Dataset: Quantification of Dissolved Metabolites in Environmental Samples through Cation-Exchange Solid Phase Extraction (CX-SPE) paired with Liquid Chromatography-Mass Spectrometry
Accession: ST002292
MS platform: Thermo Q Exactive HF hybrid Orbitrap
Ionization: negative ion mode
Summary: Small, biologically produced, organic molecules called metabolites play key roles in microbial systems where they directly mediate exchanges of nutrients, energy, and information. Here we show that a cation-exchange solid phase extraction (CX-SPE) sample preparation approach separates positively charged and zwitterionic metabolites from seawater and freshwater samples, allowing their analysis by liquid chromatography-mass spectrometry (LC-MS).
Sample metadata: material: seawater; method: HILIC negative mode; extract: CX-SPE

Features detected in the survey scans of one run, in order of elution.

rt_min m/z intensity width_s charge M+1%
1.75 189.113 6.6e4 5 - -
1.75 91.039 5.8e4 8 - -
1.75 147.081 5.3e4 12 - -
1.75 193.073 4.9e4 9 - -
1.77 225.056 2.3e5 11 - -
1.77 201.113 2.0e5 9 - -
1.77 272.019 1.1e5 13 - -
1.77 189.055 9.7e4 13 - -
1.77 132.867 8.7e4 18 - -
1.77 263.129 6.7e4 10 - -
1.77 249.114 6.5e4 7 - -
1.77 328.156 5.3e4 12 - -
1.77 210.113 5.3e4 12 - -
1.79 151.039 2.3e5 7 - -
1.79 243.070 9.7e4 4 - -
1.79 161.060 8.3e4 17 - -
1.79 229.108 6.9e4 10 - -
1.79 148.076 6.3e4 5 - -
1.79 263.093 5.3e4 10 - -
1.79 178.054 4.2e4 5 - -
1.80 177.055 1.4e5 15 - -
1.80 248.093 5.8e4 9 - -
1.80 181.086 5.7e4 16 - -
1.80 250.145 4.9e4 12 - -
1.82 226.995 1.9e5 15 - -
1.82 245.140 1.5e5 8 - -
1.82 213.113 1.4e5 11 - -
1.82 191.035 1.3e5 4 - -
1.82 237.089 9.4e4 14 - -
1.82 217.017 8.7e4 5 - -
1.82 141.055 8.5e4 9 - -
1.82 265.148 7.4e4 12 - -
1.82 223.007 7.3e4 6 - -
1.82 148.040 6.0e4 8 - -
1.82 136.991 4.9e4 11 - -
1.82 239.035 4.8e4 6 - -
1.82 149.097 4.2e4 6 - -
1.83 61.002 1.2e5 9 - -
1.83 242.013 9.4e4 7 - -
1.83 145.123 8.2e4 9 - -
